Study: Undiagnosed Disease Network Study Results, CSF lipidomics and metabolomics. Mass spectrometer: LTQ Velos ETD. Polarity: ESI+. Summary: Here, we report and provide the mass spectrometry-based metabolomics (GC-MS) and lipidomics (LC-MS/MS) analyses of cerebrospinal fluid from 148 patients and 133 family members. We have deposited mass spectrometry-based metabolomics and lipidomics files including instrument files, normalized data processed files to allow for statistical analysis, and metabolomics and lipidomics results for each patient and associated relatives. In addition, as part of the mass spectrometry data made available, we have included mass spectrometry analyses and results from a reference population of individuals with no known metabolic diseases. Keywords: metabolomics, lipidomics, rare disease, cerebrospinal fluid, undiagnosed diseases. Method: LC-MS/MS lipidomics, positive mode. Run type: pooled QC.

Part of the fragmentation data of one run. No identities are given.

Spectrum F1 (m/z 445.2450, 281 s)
m/z (Th)	174.908	319.287	333.028	384.141	385.150	389.268	398.210	407.974	408.924	413.206	422.062	427.352	428.943	436.861
I	7	16	12	8	16	24	9	15	15	11	7	41	100	17

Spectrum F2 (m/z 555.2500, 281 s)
m/z (Th)	429.158	495.195	496.150	497.209	525.171
I	7	31	100	89	5

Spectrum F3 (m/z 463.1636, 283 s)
m/z (Th)	189.053	245.128	253.199	274.985	351.064	407.096	407.751
I	7	6	8	42	21	100	5

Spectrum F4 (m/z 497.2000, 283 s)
m/z (Th)	165.031	195.042	196.045	197.046	245.094	246.097	370.186	371.189	439.128	440.131	441.133	497.196
I	10	100	48	36	6	7	7	6	7	43	69	35

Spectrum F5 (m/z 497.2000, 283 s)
m/z (Th)	195.027	439.195	440.178	441.066
I	7	15	76	100

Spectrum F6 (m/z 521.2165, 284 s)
m/z (Th)	121.009	173.131	225.931	303.315	313.342	409.222	463.228	465.166	485.382	489.376	502.447	503.367	512.966	516.951
I	41	34	39	75	25	32	60	99	71	77	47	100	48	78

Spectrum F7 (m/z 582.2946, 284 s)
m/z (Th)	311.341	468.351	495.157	496.194	509.184	523.436	524.528	525.430	533.561	547.690	552.153	563.627	564.543	565.572
I	7	6	100	5	9	4	11	7	8	5	8	16	10	4

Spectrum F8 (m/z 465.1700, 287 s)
m/z (Th)	147.117	148.120	163.015	189.031	245.094	246.097	275.008	276.011	277.012	351.040	352.043	407.102	408.105	465.170
I	14	16	6	6	6	8	90	44	8	6	9	5	18	100

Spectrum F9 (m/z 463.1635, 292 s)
m/z (Th)	179.120	274.981	351.053	407.125
I	4	19	7	100

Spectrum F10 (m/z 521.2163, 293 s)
m/z (Th)	205.155	303.167	339.199	380.247	387.152	421.263	451.213	463.240	465.158	477.110	491.347	503.158	504.173	512.727
I	10	25	9	8	11	19	8	100	20	31	8	41	48	11

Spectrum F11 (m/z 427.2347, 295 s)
m/z (Th)	185.111	203.145	253.233	269.241	295.186	297.273	315.258	338.347	367.148	371.431	391.381	395.170	409.356	410.250
I	33	13	6	38	8	14	100	8	30	7	14	17	45	51

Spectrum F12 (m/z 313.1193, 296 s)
m/z (Th)	83.094	175.120	227.178	257.075	295.249	296.298
I	61	25	7	100	19	71

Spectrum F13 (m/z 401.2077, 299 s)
m/z (Th)	189.012	241.084	245.067	301.189	345.132	401.206
I	31	6	100	5	6	39

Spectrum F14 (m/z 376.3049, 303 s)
m/z (Th)	89.116	133.127	151.072	261.044	280.242	316.185	316.976	318.230	319.105	320.081	340.690	341.370	358.228	359.242
I	5	5	100	7	20	13	8	5	10	40	7	46	10	12

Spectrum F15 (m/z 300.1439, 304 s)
m/z (Th)	90.073	168.046	185.101	196.975	211.196	239.249	240.278	244.150	254.309	258.177	264.228	265.279	282.255	283.189
I	26	12	7	7	17	9	12	51	8	13	18	11	100	83

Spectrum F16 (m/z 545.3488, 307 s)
m/z (Th)	245.033	419.177	455.331	460.467	469.325	485.012	486.085	487.213	489.160	501.104	509.007	513.262	527.234	528.235
I	59	100	80	29	17	100	45	57	41	34	29	26	52	33

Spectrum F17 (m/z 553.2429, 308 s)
m/z (Th)	253.058	427.177	477.365	493.095	494.269	495.195	497.121	509.161	517.280	534.627	535.285	536.208	544.079
I	12	16	5	17	7	100	6	7	4	5	7	5	5

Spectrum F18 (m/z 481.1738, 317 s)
m/z (Th)	181.026	189.031	245.094	369.050	425.112	481.175
I	36	20	56	12	100	22

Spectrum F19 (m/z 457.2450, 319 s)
m/z (Th)	156.196	320.340	372.235	394.265	397.282	398.423	399.323	401.348	413.203	415.163	416.122	439.225	440.128	448.208
I	100	11	8	6	46	8	21	6	19	11	7	46	6	6

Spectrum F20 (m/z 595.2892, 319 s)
m/z (Th)	121.028	133.087	213.054	245.094	357.147	409.107	425.111	481.175	501.132	536.257	539.228
I	10	4	20	8	6	25	54	100	6	5	17

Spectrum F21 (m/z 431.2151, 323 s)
m/z (Th)	189.031	245.094	301.156	319.109	375.172
I	27	100	12	23	45

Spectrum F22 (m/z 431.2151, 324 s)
m/z (Th)	245.114	301.150	375.170
I	24	16	100

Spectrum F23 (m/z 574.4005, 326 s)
m/z (Th)	136.096	184.073	289.871	503.335	516.232
I	23	100	22	23	47

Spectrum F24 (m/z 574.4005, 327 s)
m/z (Th)	487.412	488.364	514.352	538.251	542.359	556.544	557.215	565.339
I	5	6	5	5	4	25	100	10

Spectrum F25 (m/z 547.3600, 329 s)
m/z (Th)	237.212	431.316	457.269	487.301	488.214	489.225	491.193	503.393	511.476	515.270	528.541	529.383	530.370	538.392
I	7	7	5	69	18	7	7	4	8	6	8	93	100	16

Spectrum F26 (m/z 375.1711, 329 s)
m/z (Th)	263.047	319.109	375.172
I	48	100	63

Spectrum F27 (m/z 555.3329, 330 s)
m/z (Th)	105.137	130.987	136.118	156.019	195.780	207.200	227.069	292.211	346.316	429.234	465.034	512.120	541.874
I	46	39	37	43	48	36	100	40	47	40	40	43	43

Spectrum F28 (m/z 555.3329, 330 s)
m/z (Th)	429.267	437.379	465.404	478.753	487.520	495.065	496.163	497.374	499.380	519.458	523.370	537.049	538.353	547.036
I	86	18	85	17	26	98	51	74	29	40	50	100	70	23

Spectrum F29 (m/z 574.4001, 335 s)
m/z (Th)	471.253	487.585	488.381	500.387	514.166	515.293	516.260	517.212	520.506	530.366	542.239	556.474	557.336	565.505
I	9	9	28	8	9	14	24	10	8	6	9	46	100	18

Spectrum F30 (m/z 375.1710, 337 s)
m/z (Th)	263.047	319.109	375.172
I	47	100	63

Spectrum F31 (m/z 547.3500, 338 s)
m/z (Th)	487.328	488.387	489.377	503.043	509.292	515.260	529.315	530.452	538.345	539.077
I	67	19	8	4	4	5	100	56	16	6

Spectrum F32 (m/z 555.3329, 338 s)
m/z (Th)	218.163	429.312	465.350	487.404	493.316	495.273	496.309	497.344	510.196	523.064	525.953	537.248	538.351	546.845
I	31	27	73	28	21	29	48	100	21	27	22	48	25	31

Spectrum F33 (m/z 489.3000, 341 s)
m/z (Th)	320.112	321.115	375.171	376.175	377.178	432.241	433.240
I	13	13	12	59	100	5	18

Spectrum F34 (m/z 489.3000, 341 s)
m/z (Th)	376.159	377.155	431.250	432.286	433.208
I	9	11	6	48	100

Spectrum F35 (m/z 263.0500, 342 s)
m/z (Th)	95.103	121.101	123.104	135.159	151.162	161.096	163.210	175.150	189.208	203.177	245.194
I	8	8	7	8	5	6	10	7	4	4	100

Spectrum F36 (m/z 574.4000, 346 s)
m/z (Th)	229.785	458.271	481.280	487.315	488.275	516.252	520.389	525.033	532.553	538.415	554.089	556.517	557.507	565.528
I	8	7	8	11	23	27	9	10	12	8	6	100	41	7

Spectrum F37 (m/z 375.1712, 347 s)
m/z (Th)	263.047	319.109	375.172
I	47	100	62

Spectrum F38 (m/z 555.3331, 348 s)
m/z (Th)	229.188	362.914	432.186	433.385	457.229	465.476	487.232	493.714	497.221	523.588	537.372	538.405	546.975	549.324
I	30	30	33	30	36	66	91	35	33	31	100	58	47	48

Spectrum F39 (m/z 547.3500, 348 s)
m/z (Th)	475.563	486.791	487.408	488.272	529.408	530.444	538.242	538.938
I	14	6	37	11	36	29	100	24

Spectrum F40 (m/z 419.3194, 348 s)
m/z (Th)	133.084	162.110	163.117	190.083	191.089	192.096	209.122	372.309	373.315
I	4	23	45	6	90	100	62	4	7

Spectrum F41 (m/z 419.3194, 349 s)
m/z (Th)	163.141	191.115	192.081	208.160	209.123	372.300	373.321	400.327	401.325
I	6	14	14	11	100	7	11	18	28

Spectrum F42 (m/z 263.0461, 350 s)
m/z (Th)	81.056	95.118	121.150	123.083	135.113	137.173	149.058	151.199	161.103	163.200	165.193	175.106	245.166	263.050
I	8	8	5	9	6	9	11	6	5	7	6	4	100	57

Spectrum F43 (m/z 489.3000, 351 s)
m/z (Th)	208.030	210.110	319.104	320.113	321.116	375.170	376.174	377.178	433.242	450.471	463.451
I	4	5	8	15	16	7	56	100	9	4	4

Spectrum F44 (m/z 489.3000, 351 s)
m/z (Th)	376.155	377.147	431.217	432.263	433.213
I	8	13	5	43	100

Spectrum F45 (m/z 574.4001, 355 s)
m/z (Th)	240.250	266.271	351.283	484.308	487.351	488.334	490.288	513.564	516.322	532.198	532.865	542.514	556.387	557.485
I	18	15	21	16	45	100	29	18	14	12	18	25	53	32

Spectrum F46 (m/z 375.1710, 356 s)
m/z (Th)	263.046	319.109	375.172
I	47	100	62

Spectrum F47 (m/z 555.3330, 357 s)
m/z (Th)	289.068	311.211	447.368	465.487	467.378	479.427	487.315	495.353	497.258	499.215	511.179	523.311	537.395	538.586
I	40	27	26	48	25	20	100	44	32	38	24	20	38	69

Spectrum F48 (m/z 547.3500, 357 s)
m/z (Th)	237.219	431.260	432.390	475.256	485.444	486.274	487.279	488.362	491.051	503.376	529.266	530.360	538.150	538.995
I	5	6	6	8	7	6	100	47	8	6	70	89	55	13

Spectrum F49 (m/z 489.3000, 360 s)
m/z (Th)	320.113	321.115	375.165	376.174	377.178	433.098	433.240
I	17	18	16	53	100	10	12

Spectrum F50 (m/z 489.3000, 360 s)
m/z (Th)	376.223	377.193	431.498	432.292	433.237	471.338	472.328
I	8	12	7	42	100	7	8

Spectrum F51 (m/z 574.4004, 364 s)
m/z (Th)	178.145	292.279	418.284	429.325	431.191	450.285	481.286	487.238	488.315	514.429	537.448	556.589	557.400	565.803
I	7	15	6	8	6	7	55	57	100	13	7	19	22	13

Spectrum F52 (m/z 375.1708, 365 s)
m/z (Th)	263.046	319.109	375.172
I	46	100	62

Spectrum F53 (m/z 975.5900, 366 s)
m/z (Th)	319.109	320.113	375.171	376.175	377.178	431.234	432.237	433.240	488.295
I	11	9	94	100	32	23	38	15	5

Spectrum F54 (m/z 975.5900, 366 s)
m/z (Th)	263.025	319.114	320.104	375.138	376.176	377.174	431.218	432.214	433.199	487.329	488.314	489.288
I	6	11	8	48	49	15	38	39	17	72	100	46

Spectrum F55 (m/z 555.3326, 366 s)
m/z (Th)	301.086	333.281	349.081	361.269	416.445	447.530	465.552	487.378	488.073	495.262	523.664	525.803	537.453	538.435
I	24	36	39	17	13	30	21	98	51	24	20	36	100	52

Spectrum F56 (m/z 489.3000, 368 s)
m/z (Th)	149.107	203.035	245.081	262.119	319.106	320.112	321.115	323.891	375.165	376.175	377.178	432.234	433.094	433.245
I	6	6	6	7	8	25	12	6	12	74	100	8	26	9

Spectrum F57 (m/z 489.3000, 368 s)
m/z (Th)	376.152	377.207	431.444	432.266	433.229
I	7	10	4	42	100

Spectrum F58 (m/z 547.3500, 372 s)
m/z (Th)	311.243	372.305	461.124	465.571	487.290	488.352	489.677	490.563	491.221	511.380	529.418	530.373	537.819	538.579
I	6	5	8	4	82	31	20	9	53	5	59	100	8	13

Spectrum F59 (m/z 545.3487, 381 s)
m/z (Th)	345.036	385.213	419.290	460.331	485.136	486.123	487.174	489.100	492.258	502.964	509.225	513.269	527.198	528.391
I	35	17	22	18	100	41	61	54	24	15	36	26	83	49

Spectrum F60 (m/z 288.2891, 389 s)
m/z (Th)	88.112	106.120	216.204	227.156	228.209	230.212	232.238	246.090	270.231	271.204
I	15	100	6	34	5	7	4	4	76	7
